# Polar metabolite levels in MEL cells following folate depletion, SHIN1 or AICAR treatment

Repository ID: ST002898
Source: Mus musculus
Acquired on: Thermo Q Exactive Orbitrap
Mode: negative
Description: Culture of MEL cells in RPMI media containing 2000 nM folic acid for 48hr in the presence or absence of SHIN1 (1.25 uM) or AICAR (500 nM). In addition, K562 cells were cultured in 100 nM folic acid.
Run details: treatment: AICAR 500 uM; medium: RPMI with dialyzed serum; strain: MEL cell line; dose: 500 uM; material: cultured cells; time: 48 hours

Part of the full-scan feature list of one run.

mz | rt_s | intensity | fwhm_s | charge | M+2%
90.971 | 731 | 2.0e5 | 274 | - | -
493.945 | 731 | 1.4e5 | 12 | - | -
111.020 | 731 | 1.4e5 | 23 | - | -
392.903 | 731 | 1.4e5 | 16 | - | -
290.967 | 731 | 1.1e5 | 18 | - | -
434.087 | 731 | 1.0e5 | 14 | - | -
74.994 | 731 | 1.0e5 | 39 | - | -
436.956 | 731 | 9.5e4 | 9 | - | -
191.012 | 734 | 5.1e5 | 14 | - | -
230.999 | 734 | 4.8e5 | 16 | 1 | 16
168.990 | 734 | 4.7e5 | 16 | - | -
314.015 | 734 | 2.6e5 | 16 | - | -
191.008 | 734 | 2.0e5 | 18 | - | -
259.022 | 734 | 1.8e5 | 16 | - | -
264.951 | 734 | 1.3e5 | 30 | - | -
391.032 | 734 | 1.2e5 | 12 | - | -
126.988 | 734 | 1.2e5 | 14 | - | -
526.911 | 734 | 9.3e4 | 16 | - | -
421.960 | 734 | 9.3e4 | 9 | - | -
406.031 | 734 | 8.3e4 | 9 | - | -
451.948 | 734 | 7.5e4 | 12 | - | -
212.989 | 736 | 6.8e5 | 14 | 1 | 16
293.997 | 736 | 6.3e5 | 16 | - | -
147.030 | 736 | 2.7e5 | 81 | - | -
217.016 | 736 | 1.5e5 | 16 | - | -
565.157 | 736 | 8.6e4 | 14 | - | -
96.969 | 738 | 6.6e5 | 68 | - | -
259.009 | 738 | 6.2e5 | 14 | 1 | -
371.974 | 738 | 5.2e5 | 16 | - | -
231.014 | 738 | 4.0e5 | 16 | - | -
360.970 | 738 | 3.4e5 | 16 | - | -
191.027 | 738 | 2.7e5 | 21 | - | -
213.001 | 738 | 1.7e5 | 14 | - | -
215.019 | 738 | 1.4e5 | 25 | - | -
316.067 | 738 | 1.0e5 | 25 | - | -
191.035 | 738 | 8.2e4 | 14 | - | -
205.035 | 741 | 1.5e5 | 16 | - | -
125.024 | 741 | 9.1e4 | 97 | - | -
146.046 | 743 | 1.0e6 | 9 | - | -
320.032 | 743 | 8.2e5 | 9 | - | -
337.055 | 743 | 5.0e5 | 9 | - | -
407.027 | 743 | 4.3e5 | 9 | - | -
132.030 | 743 | 3.9e5 | 14 | - | -
187.025 | 743 | 3.2e5 | 14 | - | -
176.020 | 743 | 2.0e5 | 9 | - | -
379.032 | 743 | 1.8e5 | 9 | - | -
528.958 | 743 | 1.5e5 | 12 | 1 | -
177.004 | 743 | 1.4e5 | 14 | - | -
301.531 | 743 | 1.3e5 | 14 | - | -
157.012 | 743 | 1.2e5 | 7 | - | -
102.056 | 743 | 7.6e4 | 151 | - | -
263.975 | 743 | 7.3e4 | 9 | - | -
604.070 | 745 | 5.1e5 | 14 | 1 | 12
249.025 | 745 | 9.6e4 | 14 | - | -
503.945 | 748 | 6.3e5 | 14 | 1 | 10
176.527 | 748 | 3.3e5 | 14 | - | -
368.999 | 748 | 3.0e5 | 19 | - | -
376.042 | 748 | 2.3e5 | 14 | - | -
248.041 | 748 | 2.3e5 | 12 | - | -
402.011 | 748 | 1.7e5 | 14 | - | -
336.057 | 748 | 1.2e5 | 21 | - | -
390.981 | 748 | 9.4e4 | 12 | - | -
388.052 | 748 | 9.4e4 | 23 | - | -
204.051 | 748 | 8.2e4 | 9 | - | -
286.056 | 748 | 7.5e4 | 16 | - | -
638.032 | 748 | 7.4e4 | 16 | - | -
75.009 | 750 | 8.1e5 | 26 | - | -
335.042 | 750 | 4.2e5 | 25 | - | -
87.009 | 750 | 3.0e5 | 149 | - | -
361.041 | 750 | 3.0e5 | 14 | - | -
291.035 | 750 | 2.8e5 | 33 | 1 | -
230.529 | 750 | 2.8e5 | 12 | 2 | -
462.066 | 750 | 2.2e5 | 14 | 1 | -
166.054 | 750 | 2.2e5 | 381 | - | -
260.474 | 750 | 1.9e5 | 16 | 2 | -
252.468 | 750 | 1.7e5 | 14 | - | -
377.047 | 750 | 1.2e5 | 16 | - | -
346.041 | 750 | 1.0e5 | 39 | - | -
521.956 | 750 | 9.2e4 | 14 | - | -
233.030 | 750 | 8.3e4 | 19 | - | -
228.999 | 750 | 7.6e4 | 78 | - | -
421.062 | 750 | 7.1e4 | 16 | - | -
270.025 | 750 | 6.9e4 | 23 | - | -
175.024 | 752 | 8.6e5 | 16 | 1 | -
99.009 | 752 | 4.5e5 | 133 | - | -
127.003 | 752 | 3.4e5 | 19 | - | -
124.988 | 752 | 3.2e5 | 14 | - | -
274.020 | 752 | 2.8e5 | 16 | 1 | -
358.041 | 752 | 2.3e5 | 23 | 1 | -
85.029 | 752 | 2.1e5 | 21 | - | -
247.009 | 752 | 1.9e5 | 14 | - | -
96.977 | 752 | 1.8e5 | 43 | - | -
299.052 | 752 | 1.4e5 | 14 | - | -
230.030 | 752 | 1.1e5 | 16 | - | -
86.025 | 752 | 9.1e4 | 23 | - | -
135.971 | 752 | 7.8e4 | 243 | - | -
331.030 | 755 | 2.8e5 | 23 | 1 | -
186.040 | 755 | 1.4e5 | 26 | - | -
261.025 | 757 | 1.4e5 | 54 | - | -
390.094 | 757 | 8.7e4 | 16 | - | -
494.041 | 757 | 8.4e4 | 16 | - | -
346.078 | 759 | 6.7e5 | 16 | 1 | -
116.983 | 759 | 5.3e5 | 21 | - | -
318.083 | 759 | 5.0e5 | 21 | 1 | -
197.986 | 759 | 3.8e5 | 16 | - | -
154.965 | 759 | 3.8e5 | 16 | - | -
333.046 | 759 | 1.4e5 | 30 | - | -
412.049 | 759 | 9.9e4 | 16 | - | -
289.020 | 762 | 2.2e5 | 16 | - | -
307.030 | 762 | 1.6e5 | 26 | 1 | -
317.062 | 762 | 1.5e5 | 16 | - | -
330.046 | 762 | 8.0e4 | 35 | - | -
408.078 | 762 | 7.8e4 | 19 | - | -
461.057 | 764 | 1.6e5 | 16 | - | -
130.998 | 764 | 1.5e5 | 26 | - | -
339.057 | 764 | 1.1e5 | 14 | - | -
255.025 | 764 | 1.1e5 | 14 | - | -
304.031 | 766 | 7.7e5 | 16 | 1 | -
331.042 | 766 | 4.0e5 | 16 | 1 | -
260.041 | 766 | 1.7e5 | 19 | - | -
328.031 | 766 | 1.1e5 | 26 | - | -
210.972 | 766 | 1.0e5 | 40 | - | -
288.949 | 766 | 1.0e5 | 36 | - | -
352.045 | 769 | 4.4e5 | 14 | 1 | -
198.954 | 769 | 1.7e5 | 344 | - | -
75.009 | 771 | 5.7e5 | 15 | - | -
300.036 | 771 | 3.8e5 | 16 | 1 | -
272.041 | 771 | 2.6e5 | 16 | - | -
343.042 | 771 | 1.3e5 | 16 | - | -
326.043 | 773 | 9.1e4 | 14 | - | -
337.041 | 776 | 5.4e5 | 17 | 1 | 6
201.004 | 778 | 1.4e5 | 32 | - | -
259.009 | 780 | 6.1e5 | 20 | 1 | -
215.019 | 780 | 1.7e5 | 26 | - | -
189.004 | 782 | 4.1e5 | 13 | - | -
143.035 | 782 | 2.2e5 | 22 | - | -
290.051 | 783 | 4.5e5 | 20 | 1 | -
258.025 | 783 | 1.6e5 | 15 | - | -
279.052 | 785 | 3.0e5 | 7 | - | -
196.050 | 785 | 1.1e5 | 12 | - | -
177.004 | 785 | 9.9e4 | 18 | - | -
579.027 | 786 | 4.3e5 | 12 | 1 | 6
146.993 | 786 | 2.5e5 | 14 | - | -
487.075 | 786 | 7.8e4 | 12 | - | -
554.945 | 786 | 7.6e4 | 13 | 2 | -
75.009 | 788 | 6.3e5 | 66 | - | -
89.024 | 788 | 4.2e5 | 69 | - | -
350.036 | 788 | 4.0e5 | 12 | - | -
133.014 | 788 | 4.0e5 | 23 | - | -
272.470 | 788 | 2.3e5 | 15 | - | -
198.988 | 788 | 1.6e5 | 20 | - | -
96.977 | 788 | 1.5e5 | 34 | - | -
200.020 | 788 | 1.4e5 | 12 | - | -
78.959 | 788 | 1.3e5 | 18 | - | -
276.036 | 788 | 1.3e5 | 13 | - | -
463.986 | 788 | 1.1e5 | 15 | 1 | -
544.454 | 788 | 8.2e4 | 12 | - | -
141.019 | 788 | 7.5e4 | 41 | - | -
361.041 | 789 | 7.2e5 | 15 | 1 | 3
442.017 | 789 | 3.0e5 | 15 | 1 | -
565.933 | 789 | 2.2e5 | 15 | 1 | -
532.967 | 789 | 2.2e5 | 10 | 2 | -
559.930 | 789 | 1.1e5 | 12 | - | -
479.067 | 789 | 9.0e4 | 15 | 1 | -
243.014 | 789 | 7.7e4 | 39 | - | -
157.014 | 789 | 7.3e4 | 34 | - | -
374.036 | 791 | 3.2e5 | 16 | 1 | -
550.067 | 791 | 7.2e4 | 19 | - | -
207.014 | 792 | 2.4e5 | 24 | 1 | -
351.038 | 792 | 2.4e5 | 6 | - | -
498.509 | 794 | 1.3e5 | 10 | 2 | -
316.981 | 794 | 1.0e5 | 70 | - | -
321.046 | 795 | 1.8e5 | 15 | - | -
376.052 | 795 | 1.4e5 | 13 | - | -
277.020 | 795 | 7.7e4 | 13 | - | -
159.030 | 796 | 3.3e5 | 13 | - | -
497.030 | 796 | 7.8e4 | 13 | - | -
231.014 | 798 | 7.2e5 | 15 | 1 | -
475.048 | 798 | 3.9e5 | 13 | 1 | -
163.025 | 798 | 3.6e5 | 12 | - | -
332.062 | 798 | 1.8e5 | 15 | 1 | -
235.009 | 798 | 1.3e5 | 12 | - | -
332.026 | 799 | 2.1e5 | 50 | 1 | -
289.020 | 799 | 2.0e5 | 21 | 1 | -
271.009 | 799 | 1.0e5 | 28 | - | -
271.057 | 801 | 1.3e5 | 13 | - | -
343.042 | 802 | 5.4e5 | 13 | 1 | 4
337.041 | 802 | 3.0e5 | 15 | 1 | -
132.030 | 802 | 1.8e5 | 19 | - | -
316.031 | 802 | 9.7e4 | 30 | - | -
204.015 | 802 | 9.6e4 | 16 | - | -
161.009 | 804 | 9.1e5 | 31 | 1 | -
275.004 | 804 | 3.1e5 | 15 | 1 | -
273.025 | 804 | 2.7e5 | 21 | - | -
204.999 | 804 | 2.1e5 | 18 | - | -
239.003 | 804 | 1.1e5 | 108 | - | -
334.991 | 804 | 8.4e4 | 44 | - | -
341.026 | 804 | 7.0e4 | 15 | - | -
153.112 | 808 | 2.8e5 | 18 | - | -
145.098 | 808 | 2.3e5 | 18 | - | -
